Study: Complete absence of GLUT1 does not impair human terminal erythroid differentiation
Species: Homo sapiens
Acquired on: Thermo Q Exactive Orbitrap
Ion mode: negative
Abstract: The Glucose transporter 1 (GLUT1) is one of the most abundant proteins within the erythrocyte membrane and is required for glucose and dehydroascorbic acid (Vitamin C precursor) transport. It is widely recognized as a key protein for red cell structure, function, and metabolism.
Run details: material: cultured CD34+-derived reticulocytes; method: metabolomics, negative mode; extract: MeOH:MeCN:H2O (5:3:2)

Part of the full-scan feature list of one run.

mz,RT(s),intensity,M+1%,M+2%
149.0442,36,5.1e5,-,-
156.9240,36,4.4e5,-,-
131.0447,36,3.7e5,-,-
136.8902,36,3.7e5,-,-
253.0859,36,3.6e5,-,-
204.0036,36,2.3e5,-,-
232.0821,36,2.3e5,-,-
105.0177,36,2.2e5,-,-
189.9878,36,1.9e5,-,-
136.9162,36,1.9e5,-,-
165.0394,36,1.4e5,-,-
135.8933,36,1.2e5,-,-
273.0524,36,9.6e4,-,-
287.0518,36,9.5e4,-,-
162.8411,36,9.3e4,-,-
164.8385,36,9.1e4,-,-
168.0266,36,8.9e4,-,-
200.0553,36,8.9e4,-,-
204.0869,36,8.9e4,-,-
323.0281,36,7.7e4,-,-
114.0181,36,6.1e4,-,-
94.9234,36,1.0e7,-,-
306.0761,36,1.0e7,11,5
268.8006,36,3.0e6,-,-
145.0605,36,1.8e6,-,-
266.8036,36,1.8e6,-,-
270.7977,36,1.8e6,-,-
150.8853,36,1.7e6,-,-
152.8824,36,1.6e6,-,-
284.7746,36,1.4e6,-,-
210.8415,36,1.2e6,-,-
134.8932,36,1.1e6,-,-
286.7717,36,1.0e6,-,-
282.7775,36,9.1e5,-,-
108.9004,36,9.0e5,-,-
208.8444,36,9.0e5,-,-
154.8794,36,6.0e5,-,-
272.7948,36,5.9e5,-,-
110.8974,36,5.8e5,-,-
212.8386,36,5.4e5,-,-
224.8185,36,2.9e5,-,-
234.8682,36,1.9e5,-,-
116.9269,36,1.8e5,-,-
272.0886,36,1.8e5,-,-
168.8564,36,1.8e5,-,-
377.0853,36,1.7e5,-,-
214.0479,36,1.7e5,-,-
388.0137,36,1.4e5,-,-
347.0395,36,1.3e5,-,-
236.8654,36,1.1e5,-,-
111.0184,36,9.5e4,-,-
328.0582,36,1.2e6,10,-
116.9709,36,6.1e5,-,-
386.0169,36,3.8e5,-,-
203.0196,36,3.6e5,-,-
146.9817,36,2.9e5,-,-
344.0321,36,2.5e5,-,-
412.9640,36,2.1e5,-,-
401.9906,36,1.9e5,-,-
410.9670,36,1.9e5,-,-
160.9142,36,1.7e5,-,-
218.8734,36,1.7e5,-,-
161.9927,36,1.5e5,-,-
426.9409,36,1.4e5,-,-
220.8703,36,1.4e5,-,-
486.8967,36,1.4e5,-,-
162.9112,36,1.1e5,-,-
275.0537,36,1.1e5,-,-
205.0168,36,1.1e5,-,-
288.8585,36,9.8e4,-,-
230.8993,36,9.0e4,-,-
322.0691,36,7.3e4,-,-
502.8708,36,7.3e4,-,-
215.0320,37,2.1e7,6,32
295.0496,37,7.9e6,8,34
89.0228,37,5.7e6,3,1
102.9552,37,1.8e6,-,-
311.0238,37,1.5e6,8,47
79.9559,37,1.3e6,-,-
269.0875,37,1.1e6,-,-
104.9523,37,6.2e5,-,-
349.1048,37,5.9e5,-,-
118.0494,37,5.9e5,-,-
181.0706,37,5.0e5,6,-
238.0891,37,4.9e5,-,-
74.0231,37,4.5e5,-,-
353.0084,37,4.4e5,-,-
127.0498,37,3.6e5,-,-
355.0054,37,3.2e5,-,-
156.0265,37,3.1e5,-,-
368.9823,37,2.7e5,-,-
157.0105,37,2.6e5,-,-
370.9794,37,2.3e5,-,-
170.9430,37,2.3e5,-,-
176.0084,37,2.2e5,-,-
118.9680,37,2.2e5,-,-
164.9558,37,2.1e5,-,-
365.0340,37,1.8e5,-,-
428.9378,37,1.8e5,-,-
213.0483,37,1.7e5,-,-
228.9022,37,1.7e5,-,-
118.9292,37,1.6e5,-,-
186.0374,37,1.5e5,-,-
436.9696,37,1.5e5,-,-
420.9958,37,1.5e5,-,-
142.0108,37,1.4e5,-,-
148.9787,37,1.4e5,-,-
217.0471,37,1.4e5,-,-
252.9470,37,1.3e5,-,-
157.1221,37,1.2e5,-,-
613.0888,37,1.1e5,-,-
422.9931,37,1.1e5,-,-
254.0883,37,1.0e5,-,-
193.0641,37,1.0e5,-,-
197.0599,37,1.0e5,-,-
566.1570,37,9.9e4,-,-
377.0528,37,9.9e4,-,-
184.9588,37,9.9e4,-,-
299.0425,37,9.8e4,-,-
357.0501,37,9.0e4,-,-
629.0628,37,8.7e4,-,-
396.0454,37,8.7e4,-,-
438.9668,37,8.6e4,-,-
136.0059,37,8.1e4,-,-
544.1744,37,7.7e4,-,-
350.0406,37,7.4e4,-,-
588.1386,37,7.3e4,-,-
219.0444,37,7.2e4,-,-
615.0858,37,7.1e4,-,-
405.1420,37,6.6e4,-,-
172.0217,37,6.4e4,-,-
171.1015,37,6.2e4,-,-
237.0908,37,7.9e7,8,5
179.0549,37,6.0e6,7,1
305.0785,37,4.9e6,5,3
497.1717,37,2.0e6,19,7
161.0443,37,1.0e6,9,-
417.1546,37,8.7e5,-,-
513.1454,37,4.7e5,-,-
475.1897,37,3.3e5,-,-
363.0373,37,3.1e5,-,-
555.1302,37,2.9e5,-,-
335.0682,37,2.2e5,-,-
431.0244,37,1.7e5,-,-
571.1043,37,1.6e5,-,-
379.0112,37,1.4e5,-,-
557.1266,37,1.2e5,-,-
348.1206,37,1.1e5,-,-
757.2516,37,1.1e5,-,-
573.1019,37,9.9e4,-,-
639.0914,37,8.5e4,-,-
514.9856,37,7.9e4,-,-
515.1418,37,7.5e4,-,-
504.9568,37,7.4e4,-,-
631.0598,37,7.1e4,-,-
448.9955,37,6.5e4,-,-
235.0750,37,6.3e4,-,-
319.0941,37,9.9e5,-,-
143.0336,37,4.6e5,-,-
373.0659,37,3.5e5,13,5
79.9545,37,2.0e5,-,-
387.0817,37,1.7e5,25,-
565.1589,37,1.2e5,-,-
446.9987,37,1.2e5,-,-
188.0198,37,8.8e4,-,-
581.1333,37,7.7e4,-,-
401.0969,37,6.4e4,-,-
119.0334,38,9.8e5,-,-
71.0122,38,9.0e5,-,-
321.0524,38,8.5e5,12,11
113.0228,38,8.5e5,-,-
225.0609,38,8.0e5,6,-
88.0388,38,6.5e5,-,-
116.9709,38,3.8e5,-,-
346.0555,38,3.6e5,9,-
131.0335,38,2.5e5,-,-
198.0486,38,1.8e5,-,-
441.0533,38,1.7e5,-,-
85.0278,38,1.7e5,-,-
130.0607,38,1.7e5,-,-
364.1175,38,1.3e5,-,-
389.0399,38,1.3e5,-,-
662.1014,38,1.3e5,27,-
540.0534,38,1.1e5,-,-
457.0272,38,1.0e5,12,-
390.1428,38,7.3e4,-,-
403.0553,38,7.2e4,-,-
471.0427,38,6.8e4,-,-
239.0767,38,6.8e4,-,-
126.9998,38,2.3e6,3,-
141.0155,38,1.4e6,4,-
101.0228,38,8.6e5,-,-
114.0545,38,2.3e5,-,-
209.0035,38,1.9e5,-,-
156.9896,38,1.8e5,-,-
142.9738,38,1.8e5,-,-
455.0690,38,9.5e4,-,-
223.0194,38,7.5e4,-,-
182.0423,38,7.1e4,-,-
83.0234,38,6.9e4,-,-
73.0278,38,6.4e4,-,-
291.0072,39,1.1e5,-,-
218.1027,39,3.9e5,-,-
378.1336,39,9.2e4,-,-
138.0547,39,7.9e4,-,-
286.0906,39,7.5e4,-,-
238.9311,40,1.3e5,-,-
254.9052,40,6.9e4,-,-
322.8927,40,6.0e4,-,-
306.9188,40,6.9e4,-,-
262.9758,41,3.7e5,6,2
194.9877,41,2.7e5,6,-
276.9914,41,1.9e5,-,-
330.9633,41,1.9e5,6,-
278.9497,41,1.6e5,6,8
346.9372,41,1.5e5,7,7
344.9789,41,1.1e5,7,-
360.9530,41,9.0e4,-,-
292.9656,41,8.2e4,8,-
414.9247,41,7.9e4,8,8
358.9946,41,6.6e4,9,-
384.9351,41,6.5e4,8,-
362.9113,41,6.1e4,-,-
482.9119,41,6.0e4,-,-
248.9600,41,6.3e5,5,2
316.9475,41,2.5e5,7,-
332.9217,41,2.0e5,7,7
416.8829,41,6.2e4,-,-
112.9841,42,3.2e6,2,1
180.9719,42,5.9e5,3,-
264.9341,42,3.1e5,5,7
196.9460,42,1.4e5,-,-
348.8955,42,9.5e4,-,-
280.9081,42,8.7e4,-,-
400.9089,42,8.1e4,8,-
128.9581,43,3.3e5,-,-
220.9649,45,6.0e4,-,-
84.9891,51,6.1e4,-,-
121.0281,60,7.0e4,7,-
134.8933,95,8.7e4,-,-
359.1248,101,6.8e4,20,-
526.1651,101,1.9e5,26,-
203.0818,101,1.2e5,11,-
353.0488,103,4.4e5,21,4
371.0593,103,2.3e5,21,4
187.0060,103,1.7e5,7,-
307.1121,103,7.5e4,15,-
221.0813,103,4.0e5,12,-
168.9882,103,1.8e5,-,-
192.0479,103,8.9e4,12,-
167.1066,103,6.1e4,-,-
313.1194,103,6.1e4,20,-
171.1016,104,1.7e5,11,-
245.1391,104,8.8e4,12,13
115.0750,104,7.3e4,-,-
185.1173,105,5.9e4,12,-
329.1427,105,1.9e5,-,-
299.0441,107,2.8e5,-,-
583.3598,107,9.0e4,29,-
327.1812,107,6.5e4,-,-
121.0280,108,4.5e5,10,-
112.9841,108,4.3e5,2,-
307.0649,108,7.5e4,12,8
102.9553,108,6.5e4,-,-
239.0771,109,2.8e6,4,7
285.0829,109,1.0e6,7,7
89.0228,109,3.6e5,4,-
275.0542,109,2.6e5,5,41
240.0767,109,2.1e5,19,5
126.9998,109,1.2e5,4,-
197.0599,109,1.1e5,16,-
157.1222,109,9.1e4,9,-
299.0985,109,8.7e4,10,9
221.0663,109,8.6e4,7,10
83.0235,109,8.5e4,-,-
194.9049,109,7.6e4,-,-
443.1412,109,6.8e4,30,11
368.9763,109,6.0e4,-,-
165.0397,110,7.4e5,4,7
149.0082,110,1.0e5,-,-
421.1866,110,8.8e4,-,-
211.0456,110,1.1e5,-,-
166.0393,110,7.8e4,-,-
242.1757,111,4.7e5,14,-
223.0277,111,7.2e5,3,10
241.0385,111,2.0e5,-,-
224.0272,111,9.8e4,7,-
540.3302,112,5.1e5,27,6
144.0441,112,3.3e5,8,-
237.0979,112,6.5e4,-,-
339.1809,113,1.5e5,18,-
138.0182,113,1.3e5,5,-
151.0388,113,1.1e5,-,-
307.1583,113,7.8e4,-,-
265.1475,113,2.9e6,13,4
297.1526,113,4.4e5,19,5
333.1351,113,1.2e5,-,-
249.1491,113,6.9e4,-,-
221.1176,114,1.3e6,14,-
507.2722,114,1.6e5,26,-
531.2723,114,1.2e5,26,-
289.1055,114,1.2e5,-,-
247.1699,114,7.3e4,18,-
309.1728,115,1.6e6,14,90
279.1634,115,9.3e4,11,-
237.0910,115,8.3e4,-,-
621.3042,115,7.4e4,38,-
313.1644,115,6.7e4,-,-
533.2881,115,1.1e5,31,-
325.1840,116,1.2e6,19,4
353.2000,116,7.3e5,16,4
162.0548,116,1.1e5,-,-
213.1488,116,1.1e5,10,-
659.1706,116,8.0e4,34,-
397.2260,116,3.6e5,21,-
509.2879,116,1.7e5,25,-
441.2522,116,1.6e5,20,6
269.1756,116,9.2e4,-,-
485.2785,117,9.0e4,-,-
407.2801,117,7.4e4,30,-
599.3196,117,2.0e6,31,7
339.1995,117,9.0e5,21,4
387.2861,117,1.5e5,22,-
699.2450,117,1.2e5,41,-
293.1756,118,8.2e6,18,2
236.1048,118,1.1e6,13,-
221.1539,118,7.0e5,14,-
337.2052,118,5.4e5,17,-
473.2820,118,5.2e5,30,5
329.1522,118,2.4e5,18,32
356.1712,118,2.4e5,19,-
524.2987,118,2.2e5,27,6
361.1631,118,2.1e5,17,-
220.1459,118,1.9e5,-,-
587.3585,118,1.9e5,38,-
393.1009,118,1.1e5,22,-
114.9325,118,1.0e5,-,-
317.1787,118,6.4e4,-,-
217.0862,118,6.0e5,15,-
297.0467,118,5.2e5,-,-
381.2314,118,3.0e5,21,-
298.0456,118,9.1e4,-,-
299.0434,118,6.9e4,15,-
277.1805,118,6.7e4,24,-
425.2576,118,1.5e5,-,-
321.2102,118,1.1e5,-,-
351.0722,119,1.7e5,15,-
255.0790,119,1.1e5,-,-
622.3357,119,6.8e4,32,-
469.2833,119,6.2e4,-,-
247.1697,120,7.6e4,20,-
239.0590,121,1.9e7,1,10
223.0275,121,1.2e7,3,10
240.0579,121,2.4e6,10,6
143.1063,121,2.2e6,8,-
224.0272,121,1.6e6,7,7
91.0206,121,2.4e5,-,-
265.1805,121,2.1e5,18,-
285.0648,121,1.2e5,-,-
74.9893,121,9.7e4,-,-
149.0080,121,8.9e4,-,-
275.0361,121,6.8e4,-,-
243.0528,121,6.2e4,-,-
788.5442,121,6.7e5,51,15
760.5130,121,2.1e5,46,16
786.5287,121,1.7e5,54,-
776.5441,121,1.4e5,39,16
812.5444,121,1.3e5,49,-
838.5596,121,1.0e5,43,19
802.5600,121,8.3e4,-,-
814.5587,121,6.0e4,48,-
431.2199,121,1.3e6,26,31
774.5287,121,6.2e4,40,-
395.2433,122,8.7e6,25,4
458.2391,122,5.9e5,24,4
495.1686,122,9.1e4,34,-
197.1537,122,6.0e4,-,-
465.3036,122,1.5e6,32,-
223.1332,122,3.6e5,15,-
393.2280,122,1.8e5,22,-
195.1380,123,9.7e4,12,-
241.1440,123,7.5e4,16,-
239.1283,123,2.2e5,15,-
263.1649,123,8.3e4,21,-
249.1491,123,1.4e5,-,-
209.1538,124,5.5e5,13,-
371.0655,124,5.1e5,25,16
167.0189,124,8.0e4,-,-
132.8986,124,6.9e4,-,-
211.1331,124,9.1e4,-,-
157.1221,125,5.0e5,10,-
711.4772,125,8.6e4,61,-
194.0812,125,6.7e4,-,-
277.1803,125,1.1e8,18,2
377.1056,125,1.6e6,26,-
216.8530,125,8.5e5,-,-
393.1006,125,3.6e5,-,-
194.9048,125,3.3e5,-,-
117.9271,125,3.2e5,-,-
685.4531,125,3.1e5,56,12
